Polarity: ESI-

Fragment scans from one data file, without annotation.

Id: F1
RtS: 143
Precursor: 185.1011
peakList:
  184.0979: 100.00
  185.1011: 9.45

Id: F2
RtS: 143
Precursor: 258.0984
peakList:
  102.0562: 100.00
  258.0987: 44.73

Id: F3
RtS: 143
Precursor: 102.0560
peakList:
  57.9935: 95.36
  102.0561: 100.00

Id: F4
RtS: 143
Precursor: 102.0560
peakList:
  57.9935: 56.01
  102.0560: 100.00

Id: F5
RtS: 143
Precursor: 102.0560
peakList:
  57.9935: 100.00
  102.0561: 66.75

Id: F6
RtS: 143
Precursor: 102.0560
peakList:
  57.9935: 100.00
  102.0561: 23.19

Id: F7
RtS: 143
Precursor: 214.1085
peakList:
  102.0561: 89.79
  214.1084: 100.00

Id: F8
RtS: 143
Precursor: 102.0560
peakList:
  57.9935: 100.00
  102.0560: 83.06

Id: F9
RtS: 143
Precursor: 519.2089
peakList:
  102.0561: 100.00
  184.0979: 15.77
  202.0788: 71.73
  258.0984: 97.02
  259.1017: 66.85
  260.0536: 29.61
  260.1083: 93.46

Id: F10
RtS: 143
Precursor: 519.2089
peakList:
  102.0561: 100.00
  103.0596: 17.18
  202.0788: 80.13
  258.0983: 97.95
  259.1016: 64.55
  260.0540: 37.62
  260.1095: 95.26

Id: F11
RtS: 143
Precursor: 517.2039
peakList:
  258.0983: 100.00

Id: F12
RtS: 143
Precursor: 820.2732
peakList:
  820.2732: 100.00

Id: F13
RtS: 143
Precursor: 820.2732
peakList:
  102.0561: 46.14
  184.0978: 10.16
  202.0788: 5.05
  214.1083: 8.85
  258.0982: 56.30
  539.1857: 100.00
  540.1889: 6.20
  561.1664: 13.18
  820.2708: 29.03

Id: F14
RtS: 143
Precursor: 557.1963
peakList:
  184.0979: 3.16
  214.1085: 12.15
  258.0984: 100.00
  259.1017: 11.83
  517.2040: 26.20
  518.2073: 6.67
  535.2145: 2.59
  539.1859: 2.08

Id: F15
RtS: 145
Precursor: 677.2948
peakList:
  129.0558: 40.50
  130.0591: 2.63
  223.0612: 42.29
  224.0644: 4.69
  225.0615: 36.69
  226.0650: 3.04
  675.2885: 100.00
  677.2948: 9.18

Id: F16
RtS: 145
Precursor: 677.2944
peakList:
  109.0295: 98.24
  110.0328: 28.03
  202.0788: 24.62
  263.1396: 11.88
  264.1433: 12.77
  280.1665: 79.30
  281.1696: 69.48
  282.1718: 37.82
  306.1458: 22.79
  307.1491: 19.78
  308.1510: 12.18
  416.1821: 60.60
  417.1854: 85.79
  418.1879: 100.00

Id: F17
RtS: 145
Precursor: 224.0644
peakList:
  59.0139: 65.23
  224.0646: 100.00

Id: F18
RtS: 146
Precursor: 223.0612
peakList:
  223.0612: 100.00

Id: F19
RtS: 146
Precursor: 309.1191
peakList:
  309.1191: 100.00

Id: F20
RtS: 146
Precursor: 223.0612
peakList:
  223.0612: 100.00

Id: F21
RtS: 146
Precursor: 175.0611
peakList:
  175.0611: 100.00

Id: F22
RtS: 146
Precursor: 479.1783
peakList:
  109.0296: 54.20
  202.0788: 35.11
  280.1669: 63.67
  416.1830: 100.00

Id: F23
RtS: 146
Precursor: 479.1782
peakList:
  109.0296: 4.71
  202.0788: 7.67
  280.1668: 14.34
  306.1462: 14.88
  416.1830: 100.00
  417.1860: 4.07

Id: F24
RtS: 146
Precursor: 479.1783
peakList:
  416.1825: 100.00
  417.1859: 23.73
  418.1886: 3.88
  479.1783: 23.49

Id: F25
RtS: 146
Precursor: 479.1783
peakList:
  202.0788: 12.27
  280.1665: 15.09
  306.1456: 12.81
  416.1823: 100.00

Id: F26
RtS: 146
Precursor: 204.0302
peakList:
  204.0302: 100.00

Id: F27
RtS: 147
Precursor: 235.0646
peakList:
  231.0689: 20.75
  235.0645: 100.00

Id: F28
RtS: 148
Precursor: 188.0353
peakList:
  188.0353: 100.00

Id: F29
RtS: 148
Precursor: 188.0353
peakList:
  144.0457: 100.00
  188.0355: 31.69

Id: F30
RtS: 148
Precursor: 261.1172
peakList:
  260.1139: 100.00
  261.1173: 12.59

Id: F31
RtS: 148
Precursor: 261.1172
peakList:
  130.0500: 53.56
  131.0547: 39.99
  148.0616: 29.49
  149.0651: 23.50
  261.1166: 100.00

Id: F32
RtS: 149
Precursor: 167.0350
peakList:
  123.0453: 9.62
  167.0350: 100.00

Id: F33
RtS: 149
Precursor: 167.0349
peakList:
  123.0453: 23.51
  167.0352: 100.00

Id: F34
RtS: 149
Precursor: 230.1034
peakList:
  230.1034: 100.00

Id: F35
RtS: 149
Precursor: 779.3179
peakList:
  130.0621: 2.16
  202.0788: 3.53
  506.2483: 2.35
  566.2695: 2.46
  626.2906: 4.85
  656.3008: 2.88
  686.3116: 16.80
  698.3111: 6.82
  716.3221: 100.00
  717.3239: 6.88
  779.3179: 35.79

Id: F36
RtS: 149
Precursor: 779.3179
peakList:
  130.0623: 2.32
  202.0788: 3.36
  506.2484: 2.50
  566.2694: 2.08
  626.2911: 5.37
  656.3010: 2.73
  686.3115: 17.16
  698.3121: 6.35
  716.3224: 100.00
  717.3249: 6.38
  779.3181: 42.29

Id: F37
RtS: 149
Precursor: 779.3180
peakList:
  130.0621: 2.31
  202.0788: 2.58
  506.2475: 3.00
  566.2698: 2.79
  626.2904: 5.75
  638.2899: 2.15
  656.3012: 3.33
  686.3116: 19.63
  698.3114: 8.11
  716.3223: 100.00
  717.3248: 7.66
  779.3181: 34.64

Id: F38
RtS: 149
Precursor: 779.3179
peakList:
  202.0788: 2.06
  506.2479: 2.53
  566.2700: 2.54
  626.2910: 5.56
  656.3010: 2.96
  686.3124: 17.79
  698.3120: 6.81
  716.3229: 100.00
  717.3253: 7.71
  779.3186: 40.45

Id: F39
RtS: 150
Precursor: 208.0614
peakList:
  208.0614: 100.00

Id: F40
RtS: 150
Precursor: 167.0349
peakList:
  123.0452: 13.29
  167.0350: 100.00

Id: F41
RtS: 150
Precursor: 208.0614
peakList:
  163.0275: 26.81
  178.0510: 72.85
  208.0616: 100.00

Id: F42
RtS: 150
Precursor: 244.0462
peakList:
  242.0517: 42.72
  244.0462: 100.00

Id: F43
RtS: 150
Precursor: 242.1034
peakList:
  61.9884: 31.64
  130.0509: 11.74
  168.1030: 49.98
  202.0788: 16.96
  242.1034: 100.00

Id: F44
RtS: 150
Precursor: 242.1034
peakList:
  242.1034: 100.00

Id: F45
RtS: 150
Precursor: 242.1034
peakList:
  61.9884: 100.00
  86.0612: 25.95
  168.1030: 82.86
  202.0788: 42.16
  242.1032: 70.21

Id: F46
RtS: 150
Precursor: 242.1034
peakList:
  61.9884: 100.00
  168.1030: 56.79
  202.0788: 27.88
  242.1034: 47.41

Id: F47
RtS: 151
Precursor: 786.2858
peakList:
  202.0788: 4.64
  692.2584: 3.96
  710.2694: 15.26
  740.2803: 100.00
  741.2827: 8.14

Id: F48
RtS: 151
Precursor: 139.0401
peakList:
  95.0502: 100.00
  139.0406: 63.72

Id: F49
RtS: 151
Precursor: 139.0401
peakList:
  95.0503: 100.00
  139.0406: 61.33

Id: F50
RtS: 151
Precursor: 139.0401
peakList:
  95.0503: 100.00
  139.0408: 59.23

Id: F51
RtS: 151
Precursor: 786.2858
peakList:
  786.2857: 100.00

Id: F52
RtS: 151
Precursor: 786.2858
peakList:
  202.0788: 4.93
  692.2598: 4.00
  710.2696: 16.70
  740.2802: 100.00
  741.2834: 7.54

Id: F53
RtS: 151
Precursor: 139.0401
peakList:
  95.0503: 100.00
  139.0404: 54.25

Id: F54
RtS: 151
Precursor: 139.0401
peakList:
  95.0503: 100.00
  139.0405: 57.62

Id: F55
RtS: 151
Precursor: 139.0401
peakList:
  95.0502: 100.00
  139.0407: 21.41

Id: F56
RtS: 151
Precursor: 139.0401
peakList:
  95.0503: 100.00
  139.0410: 24.78

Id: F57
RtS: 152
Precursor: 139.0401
peakList:
  95.0503: 100.00
  139.0404: 60.69

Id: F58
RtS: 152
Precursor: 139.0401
peakList:
  95.0502: 100.00
  139.0406: 66.26

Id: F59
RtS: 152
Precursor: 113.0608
peakList:
  113.0608: 100.00

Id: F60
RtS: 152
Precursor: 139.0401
peakList:
  95.0503: 100.00
  139.0409: 22.13
